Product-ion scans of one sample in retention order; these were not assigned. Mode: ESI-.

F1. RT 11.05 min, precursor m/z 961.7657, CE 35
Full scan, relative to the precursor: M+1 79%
641.798	100
603.708	98
453.342	87
162.886	82
281.838	79
188.041	79
168.157	78
171.130	71
173.974	66
162.894	65
106.874	61
121.998	58

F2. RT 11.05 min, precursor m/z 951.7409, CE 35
502.744	100
155.077	96
489.445	91
648.032	91
602.886	91
253.228	79
313.345	79
160.987	79
131.948	77
130.136	66
124.841	60
115.119	58
113.949	51

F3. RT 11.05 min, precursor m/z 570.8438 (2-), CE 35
173.405	100
304.912	49
434.870	43
174.955	28
524.331	25
392.235	20
391.232	10
337.752	9
643.987	8
362.206	8
471.128	8
368.244	7
561.485	7
163.883	7
175.550	6
150.275	6
124.267	6
125.829	6
147.506	5
108.270	5
128.079	5
120.607	5
114.435	5

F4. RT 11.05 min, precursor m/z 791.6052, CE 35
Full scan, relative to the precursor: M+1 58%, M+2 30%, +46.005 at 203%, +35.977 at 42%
655.550	100
745.599	91
627.519	26
745.399	15
263.232	10
592.710	9
609.507	9
263.215	7
170.210	7
109.891	6
108.954	6
138.949	6
147.948	6
106.090	6

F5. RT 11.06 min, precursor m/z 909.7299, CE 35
677.874	100
610.914	87
189.024	84
215.767	73
184.015	68
152.810	67

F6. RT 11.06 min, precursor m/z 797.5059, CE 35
619.405	100
751.499	53
362.405	13
221.191	12
313.907	11
292.966	10
106.851	9
140.134	9

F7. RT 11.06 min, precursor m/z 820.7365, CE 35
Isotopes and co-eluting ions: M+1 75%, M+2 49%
232.901	100
446.937	98
244.836	93
592.114	89
412.103	85
381.940	84
284.297	81
231.239	80
139.003	69
141.955	67
112.853	65
127.136	63
108.857	58
127.171	56
110.032	55
105.029	52
102.877	50
92.002	44

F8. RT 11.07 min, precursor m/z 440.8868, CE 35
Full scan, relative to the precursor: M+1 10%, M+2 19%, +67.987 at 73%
174.955	100
304.912	90
146.960	30
194.812	4
338.246	4
358.294	3
381.927	3
343.016	3
389.034	3
104.078	3

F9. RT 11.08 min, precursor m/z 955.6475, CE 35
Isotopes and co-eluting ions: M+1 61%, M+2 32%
909.646	100
777.544	30
819.579	23
687.490	7
545.314	6
106.906	6
471.479	5
563.294	5
377.881	5
189.214	4
140.141	4
113.984	3
135.937	3

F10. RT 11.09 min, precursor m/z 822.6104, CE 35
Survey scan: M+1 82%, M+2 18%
678.784	100
220.927	100
166.040	95
492.793	94
359.946	93
315.067	87
232.822	85
106.850	73
146.861	72
113.839	66
118.957	56
111.970	55
97.012	49
100.097	49

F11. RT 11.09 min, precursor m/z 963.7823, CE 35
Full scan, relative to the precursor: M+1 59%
794.560	100
925.171	96
877.680	96
257.882	76
283.691	72
447.821	72
170.862	66
144.097	61
123.106	52
130.169	51

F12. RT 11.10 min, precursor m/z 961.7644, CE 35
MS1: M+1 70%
768.770	100
236.109	100
233.852	98
362.422	97
187.232	90
136.052	65

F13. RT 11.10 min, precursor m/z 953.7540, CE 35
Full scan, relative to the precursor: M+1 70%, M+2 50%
908.643	100
776.547	28
801.572	7
890.627	4
773.543	4
563.093	3
691.464	3

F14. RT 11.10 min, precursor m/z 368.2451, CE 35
324.092	100
224.076	44
296.096	35
328.774	19
199.044	19
209.785	19
63.943	18

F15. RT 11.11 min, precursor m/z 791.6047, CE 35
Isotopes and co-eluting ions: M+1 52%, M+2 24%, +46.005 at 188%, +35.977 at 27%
655.549	100
745.599	88
627.518	34
381.887	11
760.630	9
373.374	8
153.169	7
121.977	6
96.915	5

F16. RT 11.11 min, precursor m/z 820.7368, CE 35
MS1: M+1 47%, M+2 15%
253.215	100
255.232	70
539.421	48
812.622	46
384.984	42
153.992	41
289.130	39
106.845	37
103.872	24

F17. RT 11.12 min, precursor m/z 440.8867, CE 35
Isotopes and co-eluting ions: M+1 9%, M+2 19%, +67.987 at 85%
174.955	100
304.913	71
146.960	32
400.817	4
96.035	3
96.887	3
70.982	3

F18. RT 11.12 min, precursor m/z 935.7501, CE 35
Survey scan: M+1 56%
843.566	100
853.848	79
346.739	56
190.158	56
399.847	55
202.792	51
103.033	37
97.925	32

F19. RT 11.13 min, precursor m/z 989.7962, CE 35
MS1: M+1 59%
944.786	100
544.229	38
516.474	31
794.804	31
959.517	30
643.900	29
178.978	29
556.783	29
578.976	29
458.132	26
188.885	25
106.876	24
181.164	22
117.839	15

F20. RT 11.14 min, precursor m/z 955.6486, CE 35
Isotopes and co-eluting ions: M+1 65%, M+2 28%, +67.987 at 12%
909.645	100
777.541	36
819.582	22
759.525	7
297.803	6
891.629	5
239.919	4
357.183	4
446.380	4
564.908	4
295.958	4
327.323	4
286.748	4
193.822	4
123.162	3
140.138	3

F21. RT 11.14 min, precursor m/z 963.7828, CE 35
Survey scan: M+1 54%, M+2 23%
796.560	100
821.195	69
660.371	67
485.588	66
299.732	64
253.266	61
110.877	53
125.052	49
98.071	36

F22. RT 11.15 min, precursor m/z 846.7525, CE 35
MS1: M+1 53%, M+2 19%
279.232	100
281.246	39
324.313	29
593.981	29
821.421	29
434.127	28
584.793	28
324.012	25
315.895	25
134.827	18
89.897	16

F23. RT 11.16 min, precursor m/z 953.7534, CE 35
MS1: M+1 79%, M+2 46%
772.763	100
855.293	94
204.931	85
301.680	84
234.130	83
393.938	79
226.219	78
102.858	44
95.952	40

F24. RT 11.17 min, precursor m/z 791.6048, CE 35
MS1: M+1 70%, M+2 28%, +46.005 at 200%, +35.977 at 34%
655.549	100
745.600	74
627.518	36
699.555	12
745.399	9
575.742	8
756.763	8
778.041	8
359.948	8
436.875	7
614.880	7
501.333	7
154.036	7
308.308	7
231.129	7
500.145	6
188.213	5
222.141	5
166.009	5
130.008	5
143.149	5
95.030	4

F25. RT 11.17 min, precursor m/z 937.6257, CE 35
892.621	100
760.524	10
367.292	7
340.334	6
409.075	6
313.350	6
357.767	6
336.271	6
168.933	5
193.158	5
101.880	4
102.949	4
115.848	4
109.897	4

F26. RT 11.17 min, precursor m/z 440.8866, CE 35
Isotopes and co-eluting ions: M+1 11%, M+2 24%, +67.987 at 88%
174.955	100
304.912	95
146.960	37
94.125	4

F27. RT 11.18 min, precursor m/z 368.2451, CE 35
324.092	100
224.076	58
296.097	49
199.044	39
106.939	33
106.935	29
265.147	24

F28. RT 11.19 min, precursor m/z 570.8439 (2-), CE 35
173.403	100
434.870	84
304.912	84
174.955	58
524.331	42
173.412	19
392.235	16
465.164	14
556.164	13
454.963	12
451.692	12
521.099	12
192.716	12
481.763	11
124.629	11
106.851	10
162.567	9
227.007	9
155.625	9
108.541	8
109.604	7

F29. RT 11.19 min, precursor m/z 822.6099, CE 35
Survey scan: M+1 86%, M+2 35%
544.603	100
682.377	100
540.565	98
119.869	72
122.998	66
153.945	66
123.863	65
102.114	55
119.875	54

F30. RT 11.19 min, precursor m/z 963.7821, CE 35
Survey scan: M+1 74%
774.336	100
382.927	87
849.282	82
288.812	76
430.799	74
604.780	74
513.055	69
161.859	65
244.068	61
140.087	54
110.950	47
120.857	46

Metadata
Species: Homo sapiens
MS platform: Obitrap ID-X Tribrid
Clinical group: deceased body donor
Material: tibial bone
Time: 2-10 days (fresh, pre-placement)
Method: HILIC, negative ESI, metabolomics
Decomposition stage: Fresh
Study: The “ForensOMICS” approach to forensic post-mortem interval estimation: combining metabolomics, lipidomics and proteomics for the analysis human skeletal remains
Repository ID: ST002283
